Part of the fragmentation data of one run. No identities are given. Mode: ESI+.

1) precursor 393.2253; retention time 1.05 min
#m/z,Relative intensity
59.0665,4.0
149.0215,23.8
151.0245,3.3
209.1263,3.9
232.9788,4.1
287.1329,3.0
292.2012,4.8
293.1882,3.5
302.1880,4.9
347.2963,5.0
352.1822,5.0
357.2901,7.4
358.2483,3.4
374.9308,3.5
375.2971,5.4
376.2137,3.5
376.2584,100.0

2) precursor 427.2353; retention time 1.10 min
#m/z,Relative intensity
59.0630,29.4
324.3303,3.2
409.3044,0.9
409.3244,4.6
427.2353,100.0

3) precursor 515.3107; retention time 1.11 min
#m/z,Relative intensity
59.0623,15.2
100.1120,7.1
321.2343,2.0
416.2191,5.7
454.1719,4.8
515.3108,100.0

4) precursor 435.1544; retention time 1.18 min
#m/z,Relative intensity
59.0640,1.2
119.0856,1.4
193.0123,16.0
195.0336,1.1
305.1371,24.7
314.9890,4.2
315.1687,0.8
323.1424,5.5
355.2825,1.4
375.0033,1.3
389.3464,4.3
417.3390,1.3
418.2148,3.6
435.1579,100.0

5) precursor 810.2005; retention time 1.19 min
#m/z,Relative intensity
263.1249,19.3
397.1985,100.0
414.2238,5.8
557.1607,4.4
616.1735,94.3
793.5267,10.2
810.2047,72.7

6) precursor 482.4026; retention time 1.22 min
#m/z,Relative intensity
89.0633,5.7
125.0067,2.5
133.0848,10.6
177.1132,6.4
177.1619,2.6
184.0738,60.2
185.1367,2.0
227.2036,3.0
271.2080,3.3
279.2241,6.2
283.1760,38.7
299.2570,2.6
319.2766,3.5
383.3488,1.9
385.3368,2.9
387.3147,4.9
397.2983,2.0
401.3340,14.8
411.3238,14.3
429.3385,16.9
445.9141,2.1
447.3473,27.8
464.3112,3.2
465.3586,18.4
465.3875,18.1
482.4012,100.0

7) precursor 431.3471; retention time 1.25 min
#m/z,Relative intensity
59.0625,59.8
116.9695,6.4
195.0367,13.2
237.0841,22.3
387.2563,3.1
395.3369,2.1
414.2953,2.2
431.3492,100.0

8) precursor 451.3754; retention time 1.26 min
#m/z,Relative intensity
59.0631,37.2
95.0925,7.6
119.0853,11.3
195.0362,29.0
304.8667,9.1
390.9759,33.4
391.3574,5.1
391.3692,15.4
415.3530,87.3
415.3796,31.8
433.3551,100.0

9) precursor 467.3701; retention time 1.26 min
#m/z,Relative intensity
129.0661,21.9
195.0325,6.7
301.2194,8.4
319.2526,8.6
403.3467,19.3
413.3221,58.7
431.3470,100.0
432.3450,40.0
449.3328,51.0
449.3417,20.4
449.3658,97.0

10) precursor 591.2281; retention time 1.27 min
#m/z,Relative intensity
116.9671,10.8
195.0369,100.0
397.2961,7.6
531.2432,3.6
531.3483,3.2
532.2553,34.7
549.3392,4.1
574.2122,4.2
591.2297,20.7

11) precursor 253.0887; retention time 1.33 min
#m/z,Relative intensity
59.0628,33.6
114.9519,3.8
116.9679,65.6
134.9784,6.2
152.9900,3.4
195.0358,100.0
253.0883,8.7

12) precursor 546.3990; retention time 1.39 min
#m/z,Relative intensity
89.0603,2.3
104.1085,5.4
105.1099,2.3
121.0663,2.6
133.0850,4.3
165.0895,3.8
177.1113,3.0
184.0730,21.8
185.0753,8.1
186.0777,6.0
209.1188,2.2
221.1367,1.9
247.2061,7.3
291.2313,12.0
315.1815,2.3
335.2538,4.9
359.2086,3.4
403.2346,13.8
528.3325,12.9
529.3711,54.6
544.5983,2.8
546.3975,100.0

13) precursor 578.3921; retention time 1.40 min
#m/z,Relative intensity
184.0736,10.8
502.3294,5.7
520.3391,100.0
578.3928,11.4

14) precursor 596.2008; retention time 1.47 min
#m/z,Relative intensity
117.0104,4.9
359.0855,5.7
415.1447,5.8
493.1037,3.6
523.1033,48.8
579.1642,100.0
596.1927,29.9

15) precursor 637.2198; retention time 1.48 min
#m/z,Relative intensity
59.0633,13.7
89.0582,0.7
292.2410,0.8
517.3786,1.5
518.2504,0.5
520.3441,0.8
533.1871,0.9
577.3699,2.2
577.3964,0.9
620.4333,5.1
635.1735,1.4
637.2183,100.0

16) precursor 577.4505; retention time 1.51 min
#m/z,Relative intensity
59.0636,28.4
195.0358,79.2
349.1652,11.5
353.1959,9.1
383.2706,7.6
395.2718,17.4
415.3244,13.9
431.3091,8.1
456.1730,14.5
456.1945,10.4
474.1927,8.5
480.4266,17.0
495.3704,6.5
497.4142,8.7
497.4368,16.6
516.2231,6.6
517.1847,6.6
517.2182,11.0
517.2365,6.6
517.2544,15.8
517.3481,88.4
517.3870,11.0
519.3154,13.3
519.4042,8.9
535.3491,9.0
535.3730,11.2
559.3701,41.0
577.4573,100.0

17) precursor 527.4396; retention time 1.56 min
#m/z,Relative intensity
59.0630,47.5
89.0592,3.8
133.0856,3.8
319.1957,1.6
327.2017,6.4
328.2070,8.0
442.2212,2.8
469.3314,1.9
527.4332,100.0

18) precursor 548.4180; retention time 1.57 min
#m/z,Relative intensity
89.0601,5.6
104.1088,6.1
133.0847,6.5
134.0875,4.5
165.0887,5.6
177.1142,4.3
184.0713,32.9
185.0773,10.3
186.0775,7.2
247.2035,8.0
248.2051,7.7
249.2051,5.1
291.2368,9.0
292.2383,7.6
293.2395,13.2
317.2383,5.8
360.2057,3.5
361.2037,3.1
403.2318,6.5
404.2270,4.7
405.2296,8.8
530.3472,17.8
531.3759,100.0

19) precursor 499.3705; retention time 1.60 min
#m/z,Relative intensity
59.0631,34.1
60.0848,4.4
71.0862,4.3
86.0983,24.0
87.1006,10.9
104.1089,22.9
105.1096,15.0
106.1115,5.2
125.0020,7.8
127.0045,7.2
173.0822,5.0
184.0743,100.0
185.0770,54.6
186.0790,75.5
187.0774,22.6
195.0360,7.1
457.1484,5.4
464.3950,5.5
481.3076,5.6
481.3361,47.3
481.3757,5.6
497.7635,11.3

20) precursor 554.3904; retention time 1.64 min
#m/z,Relative intensity
184.0736,16.3
478.3280,8.3
496.3398,100.0
554.3928,10.9

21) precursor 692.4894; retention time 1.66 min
#m/z,Relative intensity
104.1065,1.4
133.0856,2.3
184.0738,4.4
185.0768,1.7
186.0838,1.2
261.2201,1.7
305.2508,2.7
349.2695,1.4
431.1906,1.4
480.3378,1.6
482.7393,1.7
483.2439,1.9
496.3361,3.9
497.3428,14.7
498.3457,37.0
518.3243,6.3
534.2910,1.9
535.3083,1.6
589.1647,3.1
631.4352,1.3
632.2578,1.9
675.4700,15.6
692.4905,100.0

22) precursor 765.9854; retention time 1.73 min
#m/z,Relative intensity
104.1071,3.1
459.2498,24.1
518.3213,100.0
519.3253,3.1
765.9847,19.1

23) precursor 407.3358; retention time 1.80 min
#m/z,Relative intensity
59.0636,14.6
89.0595,18.0
91.0578,3.5
133.0848,39.4
149.0221,5.9
155.0171,9.0
177.1100,29.3
190.9987,6.7
195.0394,18.1
195.1246,3.4
199.0218,3.4
207.0322,9.1
208.0336,9.6
223.0675,17.6
224.0624,10.9
239.1507,100.0
240.0895,7.5
240.1061,7.5
282.0532,21.3
298.0745,4.2
389.3029,9.5
390.0989,9.6
390.1770,9.6
390.2801,4.8
390.3022,17.3

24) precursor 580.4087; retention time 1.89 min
#m/z,Relative intensity
184.0734,10.6
504.3429,5.9
522.3536,100.0
580.4045,12.6

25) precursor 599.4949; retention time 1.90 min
#m/z,Relative intensity
59.0632,7.5
195.0355,3.7
319.1947,100.0
337.2043,13.5
599.4934,43.3

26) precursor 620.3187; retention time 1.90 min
#m/z,Relative intensity
104.1097,5.0
133.0891,0.7
162.9507,1.6
180.9583,0.9
184.0753,4.2
236.9793,0.9
319.1789,0.7
321.2179,2.0
415.2221,0.8
426.3587,2.1
445.2021,4.0
457.2001,2.3
478.1794,1.1
480.3051,0.9
501.2217,3.6
501.2445,0.9
504.2742,9.5
525.2294,0.7
533.3425,1.5
533.3566,0.7
540.4513,1.2
560.1818,2.3
560.2301,0.9
560.3025,15.2
560.3713,1.8
561.3330,0.9
585.4515,1.7
620.3226,100.0

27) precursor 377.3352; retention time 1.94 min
#m/z,Relative intensity
59.0626,39.5
195.0344,9.5
214.9555,5.7
256.9646,63.1
274.9771,13.1
316.9846,4.2
317.0305,4.2
319.1964,100.0
337.2041,8.8
342.3093,3.1
377.3331,66.1

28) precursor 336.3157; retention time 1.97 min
#m/z,Relative intensity
69.0709,3.6
89.0606,27.1
95.0868,3.3
133.0887,12.0
151.0965,100.0
301.2877,8.3
319.2877,63.4

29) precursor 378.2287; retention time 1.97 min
#m/z,Relative intensity
319.1943,100.0
320.1949,5.5
337.2024,14.0
378.2273,13.1

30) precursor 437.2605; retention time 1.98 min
#m/z,Relative intensity
59.0633,25.6
303.1167,7.3
319.1977,100.0
337.2103,12.7
377.1516,17.3
377.2502,30.6
378.2284,14.4
379.2110,8.2

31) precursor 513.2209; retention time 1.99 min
#m/z,Relative intensity
104.1053,1.9
105.1128,1.1
116.9742,1.3
146.8766,2.1
148.8888,3.7
184.0745,3.4
185.0794,2.9
186.0759,4.0
195.0342,8.1
232.2454,1.1
232.9818,22.7
233.1158,1.1
250.9944,4.0
319.1945,17.5
319.2433,0.9
327.1965,1.6
330.2877,1.3
337.2032,1.3
337.2151,1.0
411.1137,2.1
432.3977,3.1
453.0663,1.5
461.9612,1.1
478.3979,2.3
495.3466,1.5
495.3646,2.3
496.4091,5.6
513.2193,100.0

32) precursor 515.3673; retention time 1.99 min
#m/z,Relative intensity
59.0631,2.3
104.1070,3.0
177.0290,3.9
195.0357,31.2
217.0092,1.6
235.0778,18.7
235.1317,1.1
237.1509,3.4
247.1620,8.7
321.1955,4.0
321.2120,2.6
456.3084,6.3
457.2502,9.5
492.3427,4.9
497.3707,3.3
498.4210,4.9
515.3701,100.0

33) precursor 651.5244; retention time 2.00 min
#m/z,Relative intensity
59.0624,13.4
195.0437,1.0
457.3258,4.4
491.3160,0.8
511.2765,2.3
651.5295,100.0

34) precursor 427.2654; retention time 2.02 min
#m/z,Relative intensity
59.0647,5.0
85.1034,5.0
151.0756,6.0
156.0388,41.3
169.0466,39.8
183.0606,11.8
195.0385,4.6
197.0780,4.6
217.0132,9.6
225.1104,7.4
226.1169,11.2
232.9784,10.0
239.1217,18.0
240.1328,43.0
241.1412,8.5
255.1196,20.9
267.1202,5.3
269.1347,45.7
285.1250,27.2
290.2267,3.7
313.1230,3.9
324.3376,3.9
324.9123,3.9
367.1318,8.3
381.2610,8.5
409.0184,8.8
410.3297,77.5
427.2600,100.0

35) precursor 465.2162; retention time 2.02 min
#m/z,Relative intensity
115.0565,7.4
119.0864,10.0
167.0556,5.9
197.0799,3.2
209.1257,6.6
220.1248,23.3
220.1314,10.2
224.1729,10.3
225.0655,10.3
235.1494,100.0
237.1586,44.0
299.1135,11.9
313.1392,40.5
319.2060,16.4
331.1399,31.2
331.1600,25.0
405.3034,4.6
430.3418,19.0
430.3498,9.5
447.3618,14.5
448.3576,65.4

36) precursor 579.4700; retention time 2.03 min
#m/z,Relative intensity
59.0618,29.6
174.1329,5.2
385.2064,7.7
385.2922,2.6
519.2183,6.0
519.2490,26.4
521.3574,9.0
561.3748,9.3
561.5043,9.3
579.4700,100.0

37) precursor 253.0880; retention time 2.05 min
#m/z,Relative intensity
59.0633,36.0
116.9686,63.4
134.9792,4.5
195.0358,100.0
253.0892,10.1

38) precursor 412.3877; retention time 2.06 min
#m/z,Relative intensity
59.0632,55.2
100.1121,4.8
217.0209,13.7
218.0211,19.7
232.9756,3.5
292.0320,2.3
293.0008,8.9
311.0179,2.4
352.0451,3.4
352.3169,3.4
395.3838,2.7
412.3872,100.0

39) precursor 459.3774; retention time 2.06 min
#m/z,Relative intensity
59.0632,34.2
195.0368,3.0
369.2067,2.8
371.1761,11.1
401.1849,10.8
401.1988,11.6
402.0911,4.3
459.3746,100.0

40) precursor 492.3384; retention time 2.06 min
#m/z,Relative intensity
86.0991,1.8
100.1133,0.7
124.9970,0.8
163.0099,3.3
251.0493,6.1
251.1991,1.4
297.2391,4.2
307.1100,10.7
319.1837,1.7
363.1685,22.3
377.1006,3.8
419.2326,17.9
433.1407,1.0
433.1607,4.3
433.2683,5.9
475.2984,23.9
475.3503,1.1
475.3693,3.7
490.7806,1.6
492.3452,100.0

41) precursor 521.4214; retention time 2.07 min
#m/z,Relative intensity
59.0629,8.8
104.1085,8.0
125.0002,10.0
184.0748,50.3
195.0391,10.0
245.1910,8.2
327.2830,17.7
369.2867,12.5
369.2948,7.5
391.3613,7.7
393.3033,27.2
401.1897,54.5
401.2157,6.5
405.3694,7.9
419.1583,8.0
443.3654,8.2
448.1934,11.0
461.2015,22.4
467.3793,38.9
473.2534,34.1
477.2191,11.4
479.2106,14.3
485.3833,8.6
492.3248,14.5
503.4117,100.0
504.2539,24.9
510.3441,14.7
510.3647,10.3

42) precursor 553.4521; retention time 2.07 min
#m/z,Relative intensity
59.0666,39.9
120.0911,19.2
518.3994,100.0
531.3881,54.0
553.4484,55.1

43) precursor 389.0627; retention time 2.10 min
#m/z,Relative intensity
116.9684,28.0
134.9779,4.2
195.0357,100.0
371.0537,20.1
389.0655,7.7

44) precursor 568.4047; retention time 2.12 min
#m/z,Relative intensity
59.0628,3.8
184.0728,17.7
374.3045,5.0
492.3392,4.9
510.3534,100.0
568.4075,9.3

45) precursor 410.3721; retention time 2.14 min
#m/z,Relative intensity
59.0632,55.1
149.0236,18.5
261.1482,2.9
279.1594,3.3
375.2516,3.0
393.2278,4.1
393.3204,2.3
410.3742,100.0

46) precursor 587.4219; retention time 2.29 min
#m/z,Relative intensity
116.9695,8.2
119.0837,6.9
195.0361,49.9
235.2047,4.9
279.2251,3.8
280.2375,3.8
281.2499,11.0
282.2511,9.5
289.1836,6.2
300.2685,14.1
309.1406,7.2
317.2650,11.3
318.2744,3.6
330.9229,7.4
393.0321,11.9
429.2532,5.6
467.1126,3.9
524.2457,4.1
527.1273,3.1
527.1672,10.9
527.2786,8.3
534.4616,19.3
546.2851,4.2
552.4717,35.1
570.4565,10.8
570.4821,5.1
570.5051,7.8
587.4229,100.0

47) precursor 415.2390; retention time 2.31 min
#m/z,Relative intensity
295.1942,100.0
313.2042,21.1
355.2163,25.7
373.2276,4.1

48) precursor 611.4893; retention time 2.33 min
#m/z,Relative intensity
295.1940,100.0
313.2047,21.6
355.2159,9.2
551.4323,91.2
558.4554,3.1
569.4401,5.7
576.4677,6.2
594.4781,4.8

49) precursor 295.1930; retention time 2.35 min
#m/z,Relative intensity
56.9669,0.7
71.9545,1.6
82.9823,1.0
112.9928,0.5
116.9698,5.3
134.9803,1.4
157.0550,1.2
162.0968,0.7
177.0290,0.7
195.0370,12.5
196.0388,3.7
197.0821,0.5
201.0452,0.5
221.1187,2.4
222.1270,1.0
225.1155,0.8
237.0827,13.5
278.1800,0.6
293.1688,0.7
295.1957,100.0

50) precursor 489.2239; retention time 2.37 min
#m/z,Relative intensity
146.8714,2.9
148.8896,5.1
195.0350,3.8
232.9833,44.1
237.0831,3.6
250.9952,8.3
268.9920,1.8
294.9919,5.3
295.1937,1.6
471.4037,1.6
489.2213,100.0

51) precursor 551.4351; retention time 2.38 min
#m/z,Relative intensity
59.0637,7.7
119.0865,25.2
120.0895,12.8
133.0660,4.1
134.0708,3.3
184.0765,4.2
195.0374,3.3
237.1651,10.3
238.1662,9.3
279.1173,5.1
295.1944,100.0
309.1350,7.7
310.1385,3.3
313.2068,22.9
331.2175,3.7
357.2974,3.2
400.2272,3.8
414.2050,7.4
471.3685,4.7
491.2314,12.5
534.2906,88.8
551.4325,99.7

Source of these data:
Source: Homo sapiens
Method: positive mode QTOF
Clinical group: bipolar disorder (type I)
Material: fasted plasma
Study: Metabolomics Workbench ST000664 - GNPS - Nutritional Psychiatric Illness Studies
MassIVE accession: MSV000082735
